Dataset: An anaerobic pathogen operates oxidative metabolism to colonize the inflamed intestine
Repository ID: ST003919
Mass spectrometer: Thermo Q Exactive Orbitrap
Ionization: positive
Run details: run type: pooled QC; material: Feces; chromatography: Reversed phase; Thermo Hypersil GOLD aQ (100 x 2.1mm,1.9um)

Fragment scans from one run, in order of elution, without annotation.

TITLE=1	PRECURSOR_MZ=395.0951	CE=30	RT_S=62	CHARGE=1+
mz 84.0809 intens 3
mz 110.0710 intens 1
mz 122.9241 intens 3
mz 191.0414 intens 2
mz 214.0057 intens 4
mz 215.0093 intens 1
mz 229.9806 intens 2
mz 247.9529 intens 2
mz 326.9990 intens 1
mz 395.0951 intens 100

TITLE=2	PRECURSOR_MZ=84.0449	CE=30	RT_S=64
mz 56.0498 intens 53
mz 64.4386 intens 1
mz 67.4118 intens 1
mz 70.1716 intens 1
mz 73.1858 intens 1
mz 84.0449 intens 100

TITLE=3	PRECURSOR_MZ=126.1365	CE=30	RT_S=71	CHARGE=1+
mz 61.0920 intens 10
mz 62.0950 intens 13
mz 79.9524 intens 8
mz 84.0451 intens 9
mz 126.1367 intens 100

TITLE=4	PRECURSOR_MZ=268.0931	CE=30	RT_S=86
mz 136.0619 intens 100
mz 179.0452 intens 5
mz 197.0558 intens 12
mz 250.0823 intens 3

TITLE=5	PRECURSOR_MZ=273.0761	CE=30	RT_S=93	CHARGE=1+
mz 89.0424 intens 2
mz 141.0340 intens 100

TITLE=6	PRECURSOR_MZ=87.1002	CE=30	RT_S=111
mz 69.0700 intens 23
mz 70.0732 intens 8
mz 72.9371 intens 2
mz 87.1001 intens 100

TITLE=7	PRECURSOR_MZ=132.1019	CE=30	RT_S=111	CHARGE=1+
mz 86.0969 intens 100
mz 132.1022 intens 3

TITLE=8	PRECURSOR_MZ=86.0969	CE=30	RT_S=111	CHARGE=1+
mz 55.7611 intens 3
mz 69.0697 intens 10
mz 76.3154 intens 2
mz 77.6486 intens 2
mz 86.0969 intens 100

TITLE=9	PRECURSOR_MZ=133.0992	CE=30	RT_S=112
mz 86.0969 intens 22
mz 87.1001 intens 100

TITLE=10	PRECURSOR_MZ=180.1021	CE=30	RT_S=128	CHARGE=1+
mz 162.0917 intens 1
mz 180.1020 intens 100

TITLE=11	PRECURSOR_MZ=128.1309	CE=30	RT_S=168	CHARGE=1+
mz 97.0919 intens 1
mz 100.1142 intens 3
mz 108.0857 intens 5
mz 109.0918 intens 4
mz 128.1310 intens 100

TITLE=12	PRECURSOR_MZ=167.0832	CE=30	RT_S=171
mz 104.0576 intens 2
mz 120.0808 intens 15
mz 121.0843 intens 100
mz 132.0526 intens 4
mz 150.0632 intens 2

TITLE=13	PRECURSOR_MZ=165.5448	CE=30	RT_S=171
mz 103.0543 intens 2
mz 120.0808 intens 100
mz 131.0493 intens 4

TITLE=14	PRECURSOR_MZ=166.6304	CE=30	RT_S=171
mz 103.0544 intens 2
mz 120.0808 intens 100
mz 121.0842 intens 10
mz 131.0493 intens 3

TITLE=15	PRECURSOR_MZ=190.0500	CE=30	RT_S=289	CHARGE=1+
mz 172.0396 intens 1
mz 190.0500 intens 100

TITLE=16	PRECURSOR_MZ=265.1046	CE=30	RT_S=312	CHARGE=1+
mz 70.0652 intens 2
mz 72.0806 intens 1
mz 84.0813 intens 2
mz 86.0968 intens 2
mz 116.0704 intens 1
mz 120.0809 intens 1
mz 129.1023 intens 1
mz 157.1339 intens 1
mz 247.0949 intens 1
mz 265.1045 intens 100

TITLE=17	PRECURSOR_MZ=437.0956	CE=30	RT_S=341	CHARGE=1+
mz 230.0425 intens 100

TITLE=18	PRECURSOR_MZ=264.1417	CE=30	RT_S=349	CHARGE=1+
mz 70.0286 intens 1
mz 84.0811 intens 1
mz 86.0970 intens 1
mz 116.0703 intens 1
mz 175.0862 intens 1
mz 209.9927 intens 1
mz 218.1011 intens 1
mz 246.1310 intens 1
mz 249.1177 intens 1
mz 264.1417 intens 100

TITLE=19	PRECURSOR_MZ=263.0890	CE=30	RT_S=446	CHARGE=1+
mz 70.0649 intens 1
mz 84.0814 intens 1
mz 85.9862 intens 1
mz 86.0967 intens 1
mz 104.0527 intens 1
mz 104.0914 intens 1
mz 120.0809 intens 1
mz 177.0549 intens 1
mz 235.1092 intens 1
mz 263.0891 intens 100

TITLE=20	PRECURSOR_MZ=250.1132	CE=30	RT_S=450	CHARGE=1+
mz 66.0076 intens 2
mz 70.0649 intens 4
mz 84.0809 intens 2
mz 86.0970 intens 3
mz 141.0475 intens 3
mz 187.0712 intens 2
mz 208.8870 intens 6
mz 250.1132 intens 100

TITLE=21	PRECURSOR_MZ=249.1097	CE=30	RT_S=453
mz 86.0968 intens 2
mz 120.0800 intens 1
mz 183.1968 intens 2
mz 249.1098 intens 100

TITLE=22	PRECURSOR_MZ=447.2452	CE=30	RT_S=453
mz 70.0652 intens 2
mz 72.0809 intens 3
mz 86.0969 intens 15
mz 159.1131 intens 2
mz 201.1236 intens 10
mz 219.1341 intens 9
mz 229.1187 intens 6
mz 271.0602 intens 65
mz 285.0758 intens 100
mz 342.2036 intens 2

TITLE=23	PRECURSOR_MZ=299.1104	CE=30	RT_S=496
mz 70.0650 intens 2
mz 86.0967 intens 2
mz 184.1443 intens 3
mz 213.0735 intens 1
mz 299.1104 intens 100

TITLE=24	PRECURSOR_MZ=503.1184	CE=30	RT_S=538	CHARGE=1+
mz 255.0651 intens 100
mz 503.1191 intens 2

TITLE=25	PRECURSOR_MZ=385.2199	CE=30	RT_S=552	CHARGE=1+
mz 70.0650 intens 3
mz 70.0723 intens 1
mz 72.0810 intens 1
mz 84.0813 intens 1
mz 86.0967 intens 3
mz 120.0806 intens 1
mz 129.1010 intens 1
mz 385.2193 intens 100

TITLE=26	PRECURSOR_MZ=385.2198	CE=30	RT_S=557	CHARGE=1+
mz 70.0650 intens 1
mz 72.0804 intens 1
mz 78.0864 intens 1
mz 86.0969 intens 1
mz 120.0813 intens 1
mz 151.0391 intens 1
mz 385.2196 intens 100

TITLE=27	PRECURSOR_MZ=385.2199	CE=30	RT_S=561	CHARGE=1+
mz 66.0660 intens 1
mz 70.0653 intens 2
mz 86.0970 intens 3
mz 110.0713 intens 1
mz 120.0805 intens 3
mz 298.0720 intens 1
mz 340.0816 intens 2
mz 367.2088 intens 1
mz 368.0778 intens 2
mz 385.2199 intens 100

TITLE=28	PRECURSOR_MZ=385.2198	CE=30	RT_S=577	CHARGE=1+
mz 70.0652 intens 2
mz 84.0810 intens 1
mz 86.0967 intens 3
mz 120.0807 intens 2
mz 151.0390 intens 2
mz 173.0233 intens 1
mz 208.8659 intens 3
mz 337.0721 intens 2
mz 367.0783 intens 3
mz 385.2192 intens 100

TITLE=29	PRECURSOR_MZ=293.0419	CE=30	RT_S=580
mz 58.0480 intens 2
mz 84.0810 intens 3
mz 86.0969 intens 4
mz 87.0346 intens 2
mz 137.1126 intens 2
mz 188.1060 intens 2
mz 293.0417 intens 100

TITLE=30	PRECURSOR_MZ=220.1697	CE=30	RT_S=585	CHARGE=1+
mz 154.9447 intens 1
mz 176.1445 intens 5
mz 220.1697 intens 100

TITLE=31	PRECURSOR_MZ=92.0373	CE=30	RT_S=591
mz 52.0185 intens 76
mz 62.0367 intens 45
mz 74.9718 intens 47
mz 89.0023 intens 100

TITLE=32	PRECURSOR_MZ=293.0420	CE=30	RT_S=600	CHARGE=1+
mz 57.0808 intens 1
mz 86.0966 intens 1
mz 95.9268 intens 1
mz 125.9175 intens 1
mz 293.0422 intens 100

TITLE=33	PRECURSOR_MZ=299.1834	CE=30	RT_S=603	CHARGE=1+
mz 70.0650 intens 4
mz 88.9037 intens 1
mz 116.0702 intens 4
mz 140.0706 intens 3
mz 156.1019 intens 2
mz 168.0657 intens 3
mz 299.1828 intens 100

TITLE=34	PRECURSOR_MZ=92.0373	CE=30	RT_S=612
mz 52.0185 intens 73
mz 64.4433 intens 45
mz 72.2430 intens 47
mz 72.7954 intens 48
mz 89.0024 intens 100

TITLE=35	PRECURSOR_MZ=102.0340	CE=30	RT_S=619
mz 56.9651 intens 80
mz 60.0446 intens 79
mz 60.0810 intens 49
mz 70.0125 intens 34
mz 74.0599 intens 51
mz 78.9973 intens 37
mz 79.0182 intens 49
mz 97.0078 intens 100

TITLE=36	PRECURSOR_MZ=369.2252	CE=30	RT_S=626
mz 84.0812 intens 2
mz 86.0966 intens 5
mz 120.0806 intens 3
mz 128.1361 intens 1
mz 255.1730 intens 1
mz 273.1816 intens 2
mz 333.2096 intens 1
mz 350.0758 intens 1
mz 369.2248 intens 100

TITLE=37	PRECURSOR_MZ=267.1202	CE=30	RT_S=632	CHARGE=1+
mz 267.0537 intens 1
mz 267.1202 intens 100
mz 267.1718 intens 1
mz 267.1883 intens 1

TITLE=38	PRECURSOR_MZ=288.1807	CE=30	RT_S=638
mz 106.7018 intens 100

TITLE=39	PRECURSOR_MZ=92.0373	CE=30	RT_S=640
mz 52.0186 intens 54
mz 80.4976 intens 46
mz 89.0021 intens 100

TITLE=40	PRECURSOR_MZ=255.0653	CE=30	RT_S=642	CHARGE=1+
mz 255.0024 intens 1
mz 255.0652 intens 100
mz 255.1161 intens 2

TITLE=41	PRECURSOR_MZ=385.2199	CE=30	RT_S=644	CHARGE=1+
mz 54.0287 intens 2
mz 84.0808 intens 3
mz 86.0967 intens 3
mz 151.0398 intens 2
mz 208.9150 intens 2
mz 208.9341 intens 3
mz 222.7812 intens 2
mz 238.1115 intens 2
mz 385.2191 intens 100

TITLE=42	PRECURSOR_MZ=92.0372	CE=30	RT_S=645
mz 52.0187 intens 34
mz 65.2140 intens 24
mz 68.2876 intens 23
mz 87.4846 intens 28
mz 89.0023 intens 100

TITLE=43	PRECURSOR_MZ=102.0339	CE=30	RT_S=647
mz 56.9651 intens 100
mz 60.0447 intens 96
mz 60.0809 intens 79
mz 60.9867 intens 36
mz 70.0126 intens 46
mz 74.0600 intens 80
mz 78.9974 intens 79
mz 79.0183 intens 75
mz 97.0080 intens 89

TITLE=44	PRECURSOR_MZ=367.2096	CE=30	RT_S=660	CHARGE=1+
mz 51.9506 intens 1
mz 84.0810 intens 1
mz 86.0969 intens 2
mz 138.8996 intens 1
mz 170.7985 intens 1
mz 246.1722 intens 1
mz 287.0537 intens 4
mz 309.3053 intens 1
mz 367.2076 intens 100

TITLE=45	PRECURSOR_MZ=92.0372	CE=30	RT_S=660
mz 52.0185 intens 62
mz 70.7782 intens 26
mz 89.0023 intens 100

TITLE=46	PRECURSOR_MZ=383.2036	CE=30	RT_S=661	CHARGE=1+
mz 60.0268 intens 2
mz 62.9207 intens 2
mz 84.0814 intens 4
mz 177.1107 intens 3
mz 383.2057 intens 100

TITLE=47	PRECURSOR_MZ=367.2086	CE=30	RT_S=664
mz 84.0812 intens 1
mz 315.0336 intens 1
mz 349.2000 intens 2
mz 367.2095 intens 100

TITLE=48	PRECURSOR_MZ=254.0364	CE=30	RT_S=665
mz 101.1078 intens 34
mz 118.0417 intens 74
mz 137.0233 intens 100

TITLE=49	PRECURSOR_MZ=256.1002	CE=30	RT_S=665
mz 64.0142 intens 24
mz 137.0236 intens 25
mz 138.0271 intens 26
mz 200.0788 intens 100
mz 228.0735 intens 52

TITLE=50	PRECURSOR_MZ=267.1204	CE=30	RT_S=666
mz 57.0701 intens 2
mz 81.0705 intens 1
mz 95.0856 intens 1
mz 267.1205 intens 100

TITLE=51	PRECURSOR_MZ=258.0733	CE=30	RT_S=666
mz 56.7741 intens 1
mz 142.6864 intens 1
mz 143.1575 intens 1
mz 202.0842 intens 2
mz 245.3875 intens 1
mz 258.0737 intens 100

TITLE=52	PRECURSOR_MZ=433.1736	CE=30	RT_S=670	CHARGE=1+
mz 86.0964 intens 1
mz 433.1731 intens 100

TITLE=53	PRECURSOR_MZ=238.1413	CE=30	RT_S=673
mz 104.9235 intens 3
mz 208.2529 intens 3
mz 238.1382 intens 100

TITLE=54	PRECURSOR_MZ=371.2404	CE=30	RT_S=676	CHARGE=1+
mz 371.2406 intens 100

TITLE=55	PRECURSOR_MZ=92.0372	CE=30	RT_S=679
mz 52.0185 intens 75
mz 52.2361 intens 28
mz 60.8409 intens 27
mz 64.6720 intens 27
mz 65.9916 intens 30
mz 66.3720 intens 25
mz 77.6965 intens 29
mz 87.6738 intens 29
mz 89.0022 intens 100
mz 89.3345 intens 28

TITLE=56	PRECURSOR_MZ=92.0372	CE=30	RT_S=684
mz 52.0185 intens 83
mz 54.8831 intens 28
mz 74.2682 intens 31
mz 89.0022 intens 100

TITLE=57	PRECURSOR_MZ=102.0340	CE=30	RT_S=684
mz 56.9650 intens 100
mz 60.0447 intens 68
mz 60.0809 intens 74
mz 74.0599 intens 77
mz 78.9974 intens 55
mz 79.0180 intens 56
mz 97.0076 intens 93

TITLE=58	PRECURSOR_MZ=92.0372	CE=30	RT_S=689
mz 52.0185 intens 100
mz 60.0612 intens 45
mz 74.5852 intens 38
mz 75.6228 intens 35
mz 83.8083 intens 38
mz 85.4696 intens 39
mz 89.0022 intens 68

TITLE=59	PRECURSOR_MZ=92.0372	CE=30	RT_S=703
mz 52.0186 intens 100
mz 84.0048 intens 32
mz 85.1240 intens 35
mz 89.0023 intens 64

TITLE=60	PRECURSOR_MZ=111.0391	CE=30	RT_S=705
mz 55.0547 intens 11
mz 75.9893 intens 10
mz 82.8857 intens 10
mz 84.0677 intens 10
mz 88.0047 intens 100

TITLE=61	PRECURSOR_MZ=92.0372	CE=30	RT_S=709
mz 52.0186 intens 100
mz 54.7167 intens 30
mz 57.2536 intens 31
mz 89.0025 intens 69

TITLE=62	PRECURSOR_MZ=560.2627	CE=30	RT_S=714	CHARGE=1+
mz 70.0653 intens 2
mz 86.0969 intens 4
mz 184.0733 intens 3
mz 333.1904 intens 1
mz 343.3377 intens 1
mz 513.8954 intens 1
mz 560.2632 intens 100

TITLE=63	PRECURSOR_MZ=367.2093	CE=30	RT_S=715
mz 70.0650 intens 5
mz 349.1962 intens 2
mz 365.6736 intens 1
mz 367.2093 intens 100

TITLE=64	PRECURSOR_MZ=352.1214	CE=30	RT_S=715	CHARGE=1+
mz 227.1067 intens 100
mz 317.1748 intens 6
mz 352.1217 intens 3

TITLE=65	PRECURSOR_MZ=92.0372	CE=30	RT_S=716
mz 52.0185 intens 100
mz 65.2727 intens 21
mz 65.3030 intens 25
mz 84.2393 intens 25
mz 89.0024 intens 37

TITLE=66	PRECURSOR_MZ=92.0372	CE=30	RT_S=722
mz 52.0185 intens 92
mz 64.8159 intens 33
mz 89.0019 intens 100

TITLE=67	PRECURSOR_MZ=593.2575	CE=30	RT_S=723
mz 65.9227 intens 5
mz 166.0864 intens 14
mz 180.1019 intens 7
mz 301.1545 intens 4
mz 344.1730 intens 5
mz 345.1808 intens 100
mz 468.2495 intens 35
mz 470.2654 intens 12
mz 478.2623 intens 4
mz 496.2724 intens 4

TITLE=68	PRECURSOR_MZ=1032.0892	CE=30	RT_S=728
mz 126.0219 intens 42
mz 159.1169 intens 5
mz 319.2420 intens 6
mz 337.2524 intens 12
mz 355.2631 intens 7
mz 462.2670 intens 35
mz 463.2704 intens 6
mz 480.2777 intens 100
mz 481.2807 intens 18
mz 498.2883 intens 14

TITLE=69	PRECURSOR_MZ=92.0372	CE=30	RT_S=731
mz 50.3144 intens 30
mz 52.0186 intens 100
mz 52.2876 intens 36
mz 89.0026 intens 76

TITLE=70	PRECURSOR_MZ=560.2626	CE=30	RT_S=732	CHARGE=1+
mz 70.0650 intens 4
mz 71.0180 intens 1
mz 72.0807 intens 2
mz 81.8836 intens 1
mz 86.0967 intens 4
mz 184.0747 intens 1
mz 213.1614 intens 1
mz 249.7208 intens 1
mz 560.2623 intens 100

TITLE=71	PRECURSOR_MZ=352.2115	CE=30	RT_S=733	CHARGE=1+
mz 86.0969 intens 34
mz 123.1171 intens 40
mz 144.8464 intens 31
mz 166.8526 intens 29
mz 177.0552 intens 30
mz 195.0657 intens 60
mz 275.1279 intens 49
mz 299.1646 intens 81
mz 299.7331 intens 28
mz 317.1758 intens 100

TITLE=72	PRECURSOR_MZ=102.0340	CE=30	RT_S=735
mz 56.9651 intens 100
mz 60.0445 intens 54
mz 60.0809 intens 44
mz 70.0125 intens 65
mz 74.0599 intens 42
mz 74.0963 intens 30
mz 78.9973 intens 38
mz 79.0182 intens 52
mz 97.0075 intens 72

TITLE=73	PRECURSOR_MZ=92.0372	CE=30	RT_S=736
mz 52.0186 intens 100
mz 52.9672 intens 33
mz 54.1339 intens 28
mz 67.3846 intens 36
mz 89.0023 intens 76

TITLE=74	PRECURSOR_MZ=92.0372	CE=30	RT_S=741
mz 52.0185 intens 94
mz 53.0246 intens 28
mz 58.5604 intens 31
mz 65.1647 intens 30
mz 68.4119 intens 27
mz 75.2014 intens 31
mz 89.0022 intens 100

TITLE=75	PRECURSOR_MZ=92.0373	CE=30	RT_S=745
mz 52.0185 intens 100
mz 80.2779 intens 27
mz 81.9960 intens 31
mz 89.0023 intens 90

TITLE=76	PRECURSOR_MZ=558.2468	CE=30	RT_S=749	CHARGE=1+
mz 62.0247 intens 3
mz 72.0808 intens 1
mz 86.0966 intens 2
mz 210.2211 intens 1
mz 344.1349 intens 1
mz 542.7501 intens 1
mz 558.2473 intens 100

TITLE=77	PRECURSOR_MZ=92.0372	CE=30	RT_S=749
mz 52.0186 intens 100
mz 53.1536 intens 33
mz 53.4124 intens 27
mz 89.0022 intens 85

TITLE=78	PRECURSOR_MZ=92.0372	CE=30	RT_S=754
mz 52.0185 intens 100
mz 89.0023 intens 55
mz 92.0370 intens 27

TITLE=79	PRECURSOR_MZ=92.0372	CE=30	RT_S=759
mz 52.0184 intens 100
mz 55.9788 intens 26
mz 82.0142 intens 31
mz 89.0023 intens 78

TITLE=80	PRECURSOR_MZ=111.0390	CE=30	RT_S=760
mz 69.0696 intens 14
mz 78.9994 intens 24
mz 81.9018 intens 17
mz 88.0046 intens 100

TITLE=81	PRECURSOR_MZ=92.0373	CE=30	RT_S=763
mz 52.0185 intens 100
mz 56.6069 intens 23
mz 58.0932 intens 26
mz 66.3365 intens 23
mz 82.8841 intens 22
mz 89.0023 intens 55

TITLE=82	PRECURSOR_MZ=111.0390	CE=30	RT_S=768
mz 78.9991 intens 20
mz 88.0045 intens 100

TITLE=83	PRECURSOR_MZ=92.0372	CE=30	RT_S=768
mz 52.0185 intens 100
mz 52.3419 intens 28
mz 57.5821 intens 26
mz 65.2858 intens 24
mz 84.4490 intens 24
mz 89.0022 intens 34

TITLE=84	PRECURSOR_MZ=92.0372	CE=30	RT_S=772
mz 52.0185 intens 100
mz 74.0481 intens 23
mz 77.9401 intens 23
mz 89.0021 intens 78

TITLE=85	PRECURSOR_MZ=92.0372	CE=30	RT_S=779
mz 52.0186 intens 100
mz 70.2157 intens 22
mz 89.0018 intens 61

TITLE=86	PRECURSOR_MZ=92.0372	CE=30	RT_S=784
mz 52.0184 intens 100
mz 64.9473 intens 21
mz 89.0023 intens 52

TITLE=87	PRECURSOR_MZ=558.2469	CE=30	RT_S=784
mz 62.0247 intens 3
mz 62.0286 intens 1
mz 279.9038 intens 1
mz 320.2794 intens 1
mz 558.2478 intens 100

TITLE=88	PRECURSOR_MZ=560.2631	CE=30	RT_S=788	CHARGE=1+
mz 81.0701 intens 1
mz 86.0966 intens 1
mz 116.0701 intens 1
mz 140.0602 intens 1
mz 427.2840 intens 1
mz 445.2913 intens 1
mz 560.2628 intens 100

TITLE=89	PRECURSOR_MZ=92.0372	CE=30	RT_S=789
mz 52.0186 intens 100
mz 66.4465 intens 22
mz 75.3038 intens 22
mz 79.9967 intens 23
mz 89.0023 intens 80

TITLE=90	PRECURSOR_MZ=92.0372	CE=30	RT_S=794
mz 50.9040 intens 19
mz 51.7608 intens 19
mz 52.0186 intens 100
mz 76.4414 intens 20

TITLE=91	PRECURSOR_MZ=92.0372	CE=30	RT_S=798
mz 52.0186 intens 100
mz 58.2905 intens 21
mz 69.1507 intens 20
mz 79.9968 intens 21
mz 89.0021 intens 67

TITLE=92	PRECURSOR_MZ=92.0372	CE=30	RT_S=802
mz 52.0185 intens 100
mz 65.6674 intens 25
mz 89.0024 intens 80

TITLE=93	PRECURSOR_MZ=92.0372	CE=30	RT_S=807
mz 51.9250 intens 15
mz 52.0186 intens 100
mz 52.7155 intens 17
mz 66.4071 intens 19
mz 70.6436 intens 17
mz 89.0022 intens 42

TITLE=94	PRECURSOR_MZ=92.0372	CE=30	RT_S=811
mz 52.0186 intens 100
mz 89.0023 intens 36

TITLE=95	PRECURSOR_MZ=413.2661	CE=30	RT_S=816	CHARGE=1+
mz 413.2661 intens 100
mz 413.3946 intens 1

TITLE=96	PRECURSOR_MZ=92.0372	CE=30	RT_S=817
mz 52.0185 intens 100
mz 57.3883 intens 18
mz 57.7876 intens 17
mz 57.8784 intens 17
mz 89.0025 intens 23

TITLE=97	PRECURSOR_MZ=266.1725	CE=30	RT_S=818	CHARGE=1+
mz 208.2668 intens 1
mz 266.1725 intens 100

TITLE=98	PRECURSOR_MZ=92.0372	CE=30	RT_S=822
mz 52.0186 intens 100
mz 89.0024 intens 45

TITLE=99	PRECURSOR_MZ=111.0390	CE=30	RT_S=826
mz 55.0549 intens 8
mz 63.9051 intens 7
mz 77.9988 intens 8
mz 78.9992 intens 11
mz 88.0047 intens 100
mz 97.0093 intens 12

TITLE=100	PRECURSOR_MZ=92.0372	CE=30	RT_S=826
mz 52.0186 intens 100
mz 54.9837 intens 16
mz 77.9700 intens 15
mz 89.0023 intens 39

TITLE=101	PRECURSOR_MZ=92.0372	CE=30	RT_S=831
mz 52.0185 intens 100
mz 53.3576 intens 15
mz 56.6260 intens 15
mz 85.8960 intens 16
mz 89.0022 intens 48

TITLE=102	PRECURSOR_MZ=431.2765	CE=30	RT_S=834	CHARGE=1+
mz 413.3059 intens 2
mz 431.2768 intens 100

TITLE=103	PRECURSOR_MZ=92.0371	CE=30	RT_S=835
mz 52.0185 intens 100
mz 58.9659 intens 15
mz 65.0256 intens 17
mz 89.0025 intens 35
mz 92.0373 intens 17

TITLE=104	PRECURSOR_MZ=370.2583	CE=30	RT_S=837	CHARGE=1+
mz 81.0705 intens 54
mz 117.0699 intens 64
mz 119.0853 intens 60
mz 131.0859 intens 100
mz 143.0856 intens 50
mz 145.1015 intens 66
mz 157.1013 intens 74
mz 219.1383 intens 62
mz 352.2485 intens 96
mz 370.2562 intens 93

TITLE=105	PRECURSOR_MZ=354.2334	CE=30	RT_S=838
mz 53.7040 intens 2
mz 58.6461 intens 2
mz 102.9324 intens 2
mz 226.9788 intens 2
mz 354.2328 intens 100

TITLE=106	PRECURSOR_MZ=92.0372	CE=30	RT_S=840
mz 52.0184 intens 100
mz 55.0607 intens 17
mz 89.0022 intens 67
mz 92.0374 intens 24

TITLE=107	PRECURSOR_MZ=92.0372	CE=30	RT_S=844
mz 52.0186 intens 100
mz 65.0263 intens 20
mz 78.0346 intens 17
mz 89.0021 intens 57

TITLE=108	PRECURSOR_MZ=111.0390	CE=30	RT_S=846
mz 78.9991 intens 21
mz 79.0177 intens 12
mz 88.0046 intens 100
mz 97.0096 intens 16

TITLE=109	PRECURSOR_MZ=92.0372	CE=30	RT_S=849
mz 52.0185 intens 100
mz 56.0035 intens 13
mz 89.0021 intens 38

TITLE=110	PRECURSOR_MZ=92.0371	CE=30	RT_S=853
mz 52.0185 intens 100
mz 74.0211 intens 16
mz 84.9545 intens 13
mz 89.0023 intens 43
mz 92.0372 intens 23

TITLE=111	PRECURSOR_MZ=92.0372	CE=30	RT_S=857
mz 50.9509 intens 13
mz 52.0185 intens 100
mz 66.1536 intens 13
mz 69.5724 intens 13
mz 80.1329 intens 11
mz 92.0374 intens 17

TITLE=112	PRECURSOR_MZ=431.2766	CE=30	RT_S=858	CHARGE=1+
mz 209.0639 intens 1
mz 431.2767 intens 100

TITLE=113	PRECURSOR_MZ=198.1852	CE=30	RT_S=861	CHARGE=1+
mz 83.0857 intens 2
mz 165.9768 intens 1
mz 198.1853 intens 100

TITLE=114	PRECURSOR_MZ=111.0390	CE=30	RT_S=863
mz 55.0546 intens 10
mz 78.9992 intens 16
mz 88.0046 intens 100
mz 97.0097 intens 12

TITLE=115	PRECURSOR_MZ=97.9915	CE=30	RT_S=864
mz 53.9283 intens 15
mz 56.9425 intens 43
mz 56.9650 intens 100
mz 72.9371 intens 23
mz 77.9991 intens 39
mz 81.0704 intens 38
mz 87.0045 intens 32

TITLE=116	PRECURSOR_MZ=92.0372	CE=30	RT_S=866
mz 52.0186 intens 100
mz 56.8253 intens 13
mz 61.3587 intens 12
mz 77.1293 intens 12
mz 77.4218 intens 12
mz 89.0026 intens 36

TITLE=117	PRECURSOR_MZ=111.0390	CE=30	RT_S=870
mz 70.0651 intens 8
mz 78.9992 intens 22
mz 88.0047 intens 100
mz 97.0096 intens 18

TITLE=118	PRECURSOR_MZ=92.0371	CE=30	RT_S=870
mz 50.1655 intens 14
mz 52.0185 intens 100
mz 55.1612 intens 12
mz 79.5257 intens 13
mz 89.0024 intens 54
